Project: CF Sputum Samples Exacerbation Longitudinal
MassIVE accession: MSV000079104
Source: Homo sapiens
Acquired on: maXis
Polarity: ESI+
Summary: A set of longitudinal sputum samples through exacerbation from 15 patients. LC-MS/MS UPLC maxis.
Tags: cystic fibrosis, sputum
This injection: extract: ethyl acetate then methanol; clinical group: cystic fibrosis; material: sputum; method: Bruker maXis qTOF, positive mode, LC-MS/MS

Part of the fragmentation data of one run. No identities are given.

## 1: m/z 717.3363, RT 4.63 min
m/z=715.5176, i=53
m/z=647.3110, i=59
m/z=626.7045, i=69
m/z=582.3040, i=59
m/z=568.7922, i=54
m/z=542.1517, i=57
m/z=540.7578, i=64
m/z=350.1761, i=62
m/z=322.1331, i=60
m/z=288.1426, i=64
m/z=279.1381, i=53
m/z=185.1657, i=100
m/z=180.1227, i=62
m/z=129.1030, i=53

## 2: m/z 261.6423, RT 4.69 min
m/z=236.9474, i=100
m/z=233.9079, i=26
m/z=230.9375, i=25
m/z=219.9309, i=25
m/z=218.9391, i=43
m/z=214.9342, i=28
m/z=205.9397, i=31
m/z=200.9253, i=37
m/z=196.1039, i=28
m/z=186.9208, i=24
m/z=173.0040, i=28
m/z=161.9917, i=26
m/z=135.0696, i=25
m/z=133.0625, i=24

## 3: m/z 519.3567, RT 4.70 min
m/z=469.3351, i=20
m/z=425.2209, i=20
m/z=410.8453, i=24
m/z=396.8319, i=20
m/z=384.3754, i=21
m/z=381.7578, i=25
m/z=300.0604, i=24
m/z=261.1593, i=47
m/z=259.2018, i=36
m/z=233.1651, i=100
m/z=150.9647, i=20
m/z=147.1258, i=22
m/z=146.1203, i=56
m/z=120.0811, i=80

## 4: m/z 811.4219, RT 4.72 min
m/z=811.4182, i=53
m/z=809.9056, i=61
m/z=809.4056, i=47
m/z=808.9093, i=100
m/z=808.4173, i=91
m/z=784.8801, i=32
m/z=694.8370, i=56
m/z=649.5459, i=43
m/z=625.7709, i=38
m/z=566.8004, i=30
m/z=566.2888, i=29
m/z=373.1509, i=35
m/z=231.1674, i=32
m/z=221.0826, i=27

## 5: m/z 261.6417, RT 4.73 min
m/z=259.9673, i=22
m/z=246.8854, i=21
m/z=238.9319, i=20
m/z=236.9496, i=100
m/z=234.9257, i=19
m/z=217.0793, i=20
m/z=206.9119, i=20
m/z=200.9278, i=45
m/z=192.9589, i=20
m/z=186.9220, i=21
m/z=178.0453, i=20
m/z=158.9237, i=21
m/z=143.9972, i=29
m/z=134.9864, i=19

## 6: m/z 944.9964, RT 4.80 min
m/z=944.9954, i=93
m/z=942.4698, i=64
m/z=940.9429, i=69
m/z=859.8595, i=100
m/z=814.6523, i=61
m/z=779.1866, i=72
m/z=766.6104, i=62
m/z=719.7775, i=65
m/z=590.2744, i=73
m/z=244.1319, i=71
m/z=244.0883, i=65
m/z=199.1828, i=84
m/z=185.1657, i=62
m/z=120.0802, i=67

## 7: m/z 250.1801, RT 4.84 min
m/z=222.9240, i=37
m/z=201.9437, i=35
m/z=200.9481, i=32
m/z=199.1535, i=33
m/z=198.9174, i=100
m/z=191.9456, i=34
m/z=182.9570, i=31
m/z=181.0106, i=41
m/z=163.9557, i=37
m/z=155.9197, i=39
m/z=138.9435, i=31
m/z=133.0992, i=34
m/z=128.9464, i=32
m/z=127.9404, i=37

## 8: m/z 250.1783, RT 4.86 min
m/z=216.9260, i=53
m/z=212.9172, i=54
m/z=209.9518, i=48
m/z=200.9494, i=96
m/z=199.9350, i=64
m/z=199.0046, i=58
m/z=198.9218, i=100
m/z=196.9185, i=83
m/z=191.9486, i=50
m/z=174.8966, i=54
m/z=172.9700, i=65
m/z=166.9413, i=72
m/z=145.9525, i=66
m/z=129.0639, i=52

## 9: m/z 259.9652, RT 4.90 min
m/z=254.9630, i=40
m/z=236.9477, i=82
m/z=234.9405, i=29
m/z=218.9375, i=77
m/z=202.9255, i=36
m/z=200.9272, i=100
m/z=181.8309, i=32
m/z=160.0597, i=32
m/z=154.9050, i=28
m/z=151.9100, i=27
m/z=142.9792, i=30
m/z=133.9754, i=27
m/z=125.9715, i=31
m/z=101.9517, i=27

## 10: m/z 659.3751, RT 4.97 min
m/z=659.3741, i=30
m/z=578.2386, i=26
m/z=572.7481, i=25
m/z=567.7532, i=25
m/z=534.3164, i=28
m/z=531.3028, i=28
m/z=524.8041, i=27
m/z=485.2787, i=27
m/z=430.3333, i=40
m/z=316.1671, i=25
m/z=287.1739, i=25
m/z=243.1068, i=26
m/z=229.1561, i=100
m/z=226.9476, i=27

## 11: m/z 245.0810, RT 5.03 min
m/z=240.8715, i=33
m/z=237.1118, i=32
m/z=210.9305, i=100
m/z=208.9379, i=33
m/z=205.9311, i=36
m/z=200.9465, i=39
m/z=187.9001, i=30
m/z=185.9085, i=45
m/z=176.8982, i=36
m/z=157.9817, i=30
m/z=145.9519, i=39
m/z=145.0187, i=41
m/z=140.9848, i=37
m/z=97.9986, i=53

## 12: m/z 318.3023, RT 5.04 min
m/z=318.3020, i=74
m/z=296.9132, i=22
m/z=292.9019, i=22
m/z=278.9010, i=22
m/z=275.2737, i=26
m/z=274.2724, i=39
m/z=260.8964, i=18
m/z=242.2489, i=21
m/z=194.9128, i=20
m/z=151.1172, i=18
m/z=150.1120, i=84
m/z=133.1088, i=23
m/z=132.1029, i=100
m/z=106.0869, i=24
